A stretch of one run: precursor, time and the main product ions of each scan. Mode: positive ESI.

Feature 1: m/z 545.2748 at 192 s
```text
165.0315:71
183.0401:153
201.0417:52
229.0018:397
379.1018:88
435.1681:1000
485.2249:50
545.2740:296
```

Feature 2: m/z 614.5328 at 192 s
```text
245.2301:111
263.2350:280
279.2321:79
281.2457:923
297.2364:42
299.2569:484
317.2703:1000
419.3780:54
489.0512:74
561.4821:211
569.3746:55
579.4932:458
597.5116:406
614.5408:247
```

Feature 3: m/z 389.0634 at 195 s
```text
116.9682:265
134.9782:44
195.0352:1000
329.2439:94
371.0537:200
389.0630:82
```

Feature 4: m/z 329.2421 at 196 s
```text
59.0605:57
98.9792:49
268.9657:108
329.2411:1000
```

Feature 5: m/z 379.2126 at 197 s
```text
149.0231:186
151.0983:54
251.2086:157
308.2168:372
326.2288:1000
338.1988:159
344.2455:314
362.2486:460
```

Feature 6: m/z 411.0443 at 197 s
```text
217.0166:1000
235.0349:49
351.3027:41
351.3105:152
411.0446:191
```

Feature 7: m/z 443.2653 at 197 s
```text
309.2121:133
323.2242:1000
327.2216:136
341.2355:500
383.2473:334
401.2529:84
443.2672:345
```

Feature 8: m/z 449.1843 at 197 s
```text
117.0096:105
129.0076:21
147.0209:96
147.1200:33
165.0331:50
229.0011:21
243.0172:384
331.0813:50
361.1001:65
367.2795:97
371.2050:62
387.1421:27
417.1609:157
449.1825:1000
```

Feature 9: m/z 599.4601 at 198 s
```text
219.1729:275
220.1760:321
221.1815:144
528.4719:15
546.4923:55
564.5061:18
582.3797:64
597.5303:25
599.4595:1000
```

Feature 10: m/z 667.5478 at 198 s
```text
309.2137:257
323.2269:929
327.2231:193
341.2378:504
359.2479:67
383.2500:57
607.4971:1000
625.4945:144
625.5165:88
626.0970:73
```

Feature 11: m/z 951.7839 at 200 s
```text
607.4949:141
667.5144:1000
685.5289:65
891.7743:50
951.7794:170
```

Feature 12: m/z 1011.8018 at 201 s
```text
309.2106:49
383.2363:53
653.5019:50
667.5175:1000
667.5502:42
727.5295:50
951.7832:153
1011.8086:704
```

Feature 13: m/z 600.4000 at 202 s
```text
219.1750:582
220.1782:797
221.1820:484
222.1845:136
529.5052:79
540.2433:88
547.4986:146
582.3868:33
583.3707:52
583.3895:73
598.5602:53
600.4077:1000
```

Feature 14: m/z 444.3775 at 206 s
```text
59.0632:616
250.1760:34
323.2265:66
324.2288:187
341.2384:41
342.2366:81
360.2528:26
384.2484:71
427.3009:40
444.3786:1000
```

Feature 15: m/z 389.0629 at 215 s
```text
116.9685:249
195.0352:1000
371.0524:217
389.0627:91
```

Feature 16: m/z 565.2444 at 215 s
```text
116.9654:36
195.0365:172
215.1398:43
223.0466:34
279.1166:82
329.0071:81
371.0580:510
453.1171:48
509.1630:47
509.1837:285
565.2445:1000
```

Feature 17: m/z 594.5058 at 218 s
```text
265.2148:41
279.2297:397
297.2425:53
391.3549:44
405.3701:113
435.3444:49
445.3684:43
477.3919:49
513.4620:61
523.4484:104
541.4584:211
559.4686:1000
577.4778:584
594.5016:180
```

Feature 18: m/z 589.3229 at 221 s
```text
59.0630:145
59.0870:7
531.2693:18
589.3241:1000
```

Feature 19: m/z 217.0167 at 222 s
```text
55.0559:33
83.0474:12
98.9748:118
115.9682:14
133.9723:15
155.0659:42
157.0325:8
173.0839:114
175.9888:124
217.0185:1000
```

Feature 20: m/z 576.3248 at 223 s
```text
119.0862:274
133.0648:58
263.1222:84
263.1353:60
279.2240:131
280.2405:49
397.1944:127
496.4103:79
523.0684:54
523.4493:54
531.2739:940
541.4609:83
558.4576:119
559.4714:1000
```

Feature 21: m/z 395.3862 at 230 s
```text
59.0643:79
95.0877:43
123.1193:49
125.1335:99
195.0379:236
201.0416:156
232.9843:269
274.9428:61
277.0241:147
293.0052:151
335.0359:323
342.2258:367
378.2517:129
395.3834:1000
```

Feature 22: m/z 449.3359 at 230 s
```text
59.0636:941
116.9725:70
195.0358:151
431.0381:90
449.3323:1000
```

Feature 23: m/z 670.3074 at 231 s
```text
541.1451:114
597.2111:209
597.2405:148
653.2816:1000
653.3522:82
670.3065:300
```

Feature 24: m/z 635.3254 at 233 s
```text
59.0588:11
59.0662:12
219.1702:31
467.1169:56
523.1909:87
523.2116:24
579.2458:212
597.4178:25
635.3229:1000
```

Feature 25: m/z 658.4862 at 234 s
```text
177.0898:246
459.2670:61
598.4059:86
598.4316:65
641.3936:32
658.4867:1000
```

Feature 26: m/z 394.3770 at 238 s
```text
59.0635:1000
195.1205:131
232.9834:57
377.2154:88
377.2648:76
377.3210:88
```

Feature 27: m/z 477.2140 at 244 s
```text
117.0103:67
147.0175:54
165.0314:101
183.0412:214
229.0020:528
271.0465:48
379.1039:133
417.1670:72
435.1667:1000
477.2153:502
```

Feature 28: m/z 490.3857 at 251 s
```text
100.1115:413
149.0212:19
490.3822:1000
```

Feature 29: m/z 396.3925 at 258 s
```text
59.0634:1000
101.0616:202
113.1349:51
149.0234:669
249.0715:79
261.1535:81
379.2080:293
379.2337:44
379.2584:116
396.3964:306
```

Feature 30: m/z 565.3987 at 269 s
```text
133.0989:25
158.1078:25
195.0354:126
211.1444:27
223.1528:50
257.1846:30
283.2082:56
295.2077:35
310.9957:28
329.0066:59
361.2445:33
371.0526:285
427.2966:42
565.4012:1000
```

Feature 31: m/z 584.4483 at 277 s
```text
133.0635:27
133.0863:27
177.0910:457
195.0334:62
247.1632:22
360.3338:27
371.2036:162
372.0552:87
441.3232:107
549.4109:78
566.0599:23
567.4039:91
567.4543:102
584.4550:1000
```

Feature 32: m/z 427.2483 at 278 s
```text
100.1121:27
164.9815:60
178.9929:41
179.0029:166
180.9810:115
194.9910:57
195.0034:28
247.0629:74
263.0659:115
427.2473:1000
```

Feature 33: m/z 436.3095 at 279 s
```text
71.0913:23
98.9771:18
127.1503:43
149.0262:99
224.0785:27
275.1637:22
374.2667:59
376.2841:421
392.2786:35
394.3045:185
419.1606:258
419.3091:111
419.3356:36
436.3091:1000
```

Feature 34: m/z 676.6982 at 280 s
```text
303.3044:50
304.3028:55
321.3169:108
322.3184:122
338.3419:1000
339.3433:959
```

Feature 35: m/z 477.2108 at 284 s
```text
213.1648:41
215.1439:99
223.0515:136
271.2067:150
279.1145:258
305.0313:142
335.1770:572
361.0958:396
417.1594:1000
```

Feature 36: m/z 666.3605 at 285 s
```text
509.1860:104
565.2512:60
621.3094:858
666.3647:1000
```

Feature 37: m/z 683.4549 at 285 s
```text
59.0630:41
510.1930:108
622.3077:209
623.3184:298
683.4566:1000
```

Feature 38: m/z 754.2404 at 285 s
```text
338.3332:300
338.3441:100
346.3011:405
417.1656:1000
```

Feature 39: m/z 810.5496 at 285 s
```text
184.0743:308
190.1577:55
321.3162:166
338.3424:1000
394.4031:64
417.1581:191
473.3032:102
473.3268:114
616.1926:54
621.3088:67
622.3203:40
638.3328:68
730.5781:44
754.5018:44
```

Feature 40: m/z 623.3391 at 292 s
```text
223.0517:136
224.0549:104
272.2095:75
279.1140:94
280.1170:114
336.1789:113
337.1812:98
454.1249:173
455.1266:225
509.1838:75
510.1858:510
511.1885:1000
566.2490:207
567.2508:805
```

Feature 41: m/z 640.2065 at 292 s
```text
510.1869:136
511.1899:197
566.2480:70
567.2520:179
622.3109:159
623.3135:1000
```

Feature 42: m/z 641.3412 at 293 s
```text
511.1895:95
512.1915:126
567.2526:46
568.2541:128
623.3138:94
624.3176:1000
641.3387:171
```

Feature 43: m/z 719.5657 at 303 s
```text
184.0730:365
465.3418:156
659.2639:26
701.5606:59
719.5638:1000
```

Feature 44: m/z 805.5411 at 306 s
```text
219.1748:96
334.1748:137
352.1877:194
514.2913:77
552.3287:73
552.3518:136
570.3492:191
622.4593:57
714.4376:53
732.4619:69
770.5081:715
788.5152:1000
805.5476:788
```

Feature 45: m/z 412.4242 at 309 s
```text
59.0637:1000
100.1106:93
117.0939:87
217.0150:161
218.0175:129
232.9830:275
291.2107:75
293.0076:324
352.0389:225
359.3721:83
371.1588:84
395.2600:391
395.3871:260
412.4217:883
```

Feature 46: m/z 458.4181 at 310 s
```text
98.0963:7
114.0878:6
156.1385:31
174.1486:101
325.3082:142
423.3792:7
440.3995:15
441.3876:11
458.4177:1000
```

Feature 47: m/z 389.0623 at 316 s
```text
116.9686:310
195.0364:1000
371.0543:213
389.0639:73
```

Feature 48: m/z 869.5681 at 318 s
```text
184.0733:181
675.5403:1000
869.5663:215
```

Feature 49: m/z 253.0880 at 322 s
```text
59.0636:426
116.9687:651
134.9796:51
195.0369:1000
253.0912:106
```

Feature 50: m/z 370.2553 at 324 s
```text
86.0982:22
109.1065:17
118.9201:36
136.9347:31
162.9475:178
180.9576:46
222.0230:53
240.0278:38
252.1447:22
262.2508:149
352.2470:15
353.3422:47
361.2523:205
370.2590:1000
```

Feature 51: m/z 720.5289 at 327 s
```text
184.0724:40
461.7895:27
500.4814:88
518.4820:49
621.3440:477
680.4301:22
690.9880:94
720.5328:1000
```

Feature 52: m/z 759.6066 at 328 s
```text
184.0734:233
701.5563:1000
```

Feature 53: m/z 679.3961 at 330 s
```text
59.0634:432
184.0735:1000
185.0768:319
186.0782:60
621.3530:280
677.2087:74
```

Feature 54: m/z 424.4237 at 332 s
```text
59.0636:1000
133.0858:67
149.0273:43
230.2439:52
239.1481:164
364.2554:82
407.2441:49
407.3413:122
407.3935:53
424.4214:488
```

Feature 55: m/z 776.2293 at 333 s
```text
184.0726:141
223.0627:46
281.0518:142
297.0827:59
341.0187:131
355.0699:427
371.1017:404
429.0881:191
445.1181:218
503.1063:147
519.1354:51
717.4355:50
741.1938:151
776.2298:1000
```

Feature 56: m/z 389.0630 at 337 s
```text
116.9686:268
195.0360:1000
371.0540:193
389.0640:68
```

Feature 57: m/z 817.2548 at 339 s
```text
59.0645:77
179.1074:202
184.0712:46
219.1756:311
220.1769:65
318.1813:73
582.3559:52
758.4269:93
758.5703:90
759.5430:98
765.0208:56
786.0156:57
800.5128:260
817.2556:1000
```

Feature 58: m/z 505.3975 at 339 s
```text
59.0636:921
458.4500:110
505.3980:1000
```

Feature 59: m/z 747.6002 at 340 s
```text
184.0738:430
687.3412:76
689.5546:829
729.5914:49
747.5961:1000
```

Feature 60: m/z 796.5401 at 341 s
```text
184.0669:15
528.4854:27
591.5074:7
613.4792:124
613.5048:7
613.5371:22
652.4685:41
711.5317:44
711.5538:8
736.5420:16
737.4352:14
737.4703:140
790.4997:12
796.5341:1000
```

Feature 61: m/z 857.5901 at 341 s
```text
59.0701:39
184.0732:61
578.5186:179
579.5179:238
580.5218:461
799.5576:120
840.5545:130
857.5950:1000
```

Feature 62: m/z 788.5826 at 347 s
```text
184.0722:118
730.5331:1000
788.5908:317
```

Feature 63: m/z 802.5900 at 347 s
```text
219.1743:1000
220.1780:591
729.4648:42
785.5262:289
```

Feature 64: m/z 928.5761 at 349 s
```text
651.5297:1000
911.5574:171
928.5859:180
```

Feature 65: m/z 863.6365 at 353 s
```text
264.2679:159
265.2716:96
503.4994:88
520.5052:285
521.5095:666
539.5198:99
603.5298:68
805.5494:105
845.6132:1000
```

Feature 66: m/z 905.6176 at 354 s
```text
627.5311:201
628.5355:1000
888.5634:194
```

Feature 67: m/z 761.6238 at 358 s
```text
184.0738:248
703.5717:1000
761.6216:107
```

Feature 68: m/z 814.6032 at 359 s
```text
184.0732:116
756.5487:1000
814.6012:172
```

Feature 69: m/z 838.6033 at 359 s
```text
184.0733:105
780.5507:1000
838.6020:159
```

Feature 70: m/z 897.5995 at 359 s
```text
184.0732:162
703.5705:1000
897.5948:167
```

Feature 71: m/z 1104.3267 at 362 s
```text
184.0725:163
542.4909:58
619.4611:46
666.4792:138
703.5687:936
704.5457:44
725.5565:941
726.5522:178
727.5450:50
780.5342:98
780.5623:42
802.5383:260
1104.3297:1000
```

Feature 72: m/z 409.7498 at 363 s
```text
86.0951:43
163.0126:65
295.1920:44
341.1792:1000
343.1997:85
409.7530:365
```

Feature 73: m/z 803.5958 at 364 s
```text
146.9831:47
184.0735:369
219.1752:142
220.1776:93
598.4841:99
619.4716:143
620.4677:887
743.4531:77
744.4633:914
744.5558:87
745.5526:1000
782.5592:276
783.5635:172
786.5308:50
```

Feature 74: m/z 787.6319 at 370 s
```text
184.0726:234
729.5851:1000
```

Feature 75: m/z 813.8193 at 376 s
```text
125.0006:42
184.0733:669
478.3231:187
496.3536:94
550.3235:156
623.4871:52
623.5049:42
630.5095:142
755.6113:72
803.5870:138
806.5666:1000
806.6189:45
807.5417:75
807.5751:92
```

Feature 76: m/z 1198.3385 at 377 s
```text
184.0727:117
782.5619:501
783.5707:361
784.5720:104
806.5645:1000
807.5674:836
808.5680:232
```

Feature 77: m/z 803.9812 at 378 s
```text
184.0735:539
185.0764:49
782.5657:910
783.5692:1000
784.5721:223
```

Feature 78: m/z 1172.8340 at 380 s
```text
184.0737:132
758.5669:331
759.5665:87
770.5665:54
780.5496:183
781.5554:90
782.5660:1000
783.5681:200
804.5483:343
805.5491:196
806.5704:200
807.5702:41
1172.8353:410
```

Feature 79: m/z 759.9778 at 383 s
```text
125.0004:88
184.0730:1000
184.9619:43
185.0759:345
757.1331:112
```

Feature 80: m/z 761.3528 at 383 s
```text
184.0733:1000
185.0762:317
186.0781:193
```

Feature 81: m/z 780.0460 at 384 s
```text
184.0733:585
185.0766:62
758.5627:811
759.5667:1000
760.5695:382
```

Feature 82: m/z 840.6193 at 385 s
```text
184.0734:121
782.5661:1000
840.6138:179
```

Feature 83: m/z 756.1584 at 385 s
```text
124.9996:55
184.0735:1000
185.0730:72
737.6138:96
752.5491:77
```

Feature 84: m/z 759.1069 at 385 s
```text
86.0983:41
125.0003:90
184.0729:1000
185.0752:45
756.1309:52
```

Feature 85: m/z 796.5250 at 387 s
```text
184.0733:235
579.5348:157
580.5355:1000
737.4479:195
779.5621:139
782.5710:43
```

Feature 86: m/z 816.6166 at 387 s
```text
184.0737:134
758.5667:1000
816.6162:160
```

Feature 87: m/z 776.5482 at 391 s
```text
184.0733:666
478.3228:64
496.3318:143
502.3282:72
575.4781:68
635.5323:81
718.5677:48
718.5958:46
746.5566:57
758.5072:65
758.5701:1000
759.5651:725
760.5663:265
760.6086:75
```

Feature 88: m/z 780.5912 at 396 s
```text
184.0737:539
597.4820:70
721.4723:81
758.5667:1000
759.5693:813
```

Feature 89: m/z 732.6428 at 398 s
```text
184.0735:1000
185.0768:282
714.5941:72
```

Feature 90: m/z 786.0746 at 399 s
```text
125.0003:52
184.0732:1000
185.0766:225
```

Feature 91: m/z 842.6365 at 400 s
```text
184.0735:107
784.5810:1000
842.6332:149
```

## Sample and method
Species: Homo sapiens
Treatment: aromatase inhibitor therapy
Method: positive mode
Clinical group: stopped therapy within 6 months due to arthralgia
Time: 3 months
Material: serum
Dataset: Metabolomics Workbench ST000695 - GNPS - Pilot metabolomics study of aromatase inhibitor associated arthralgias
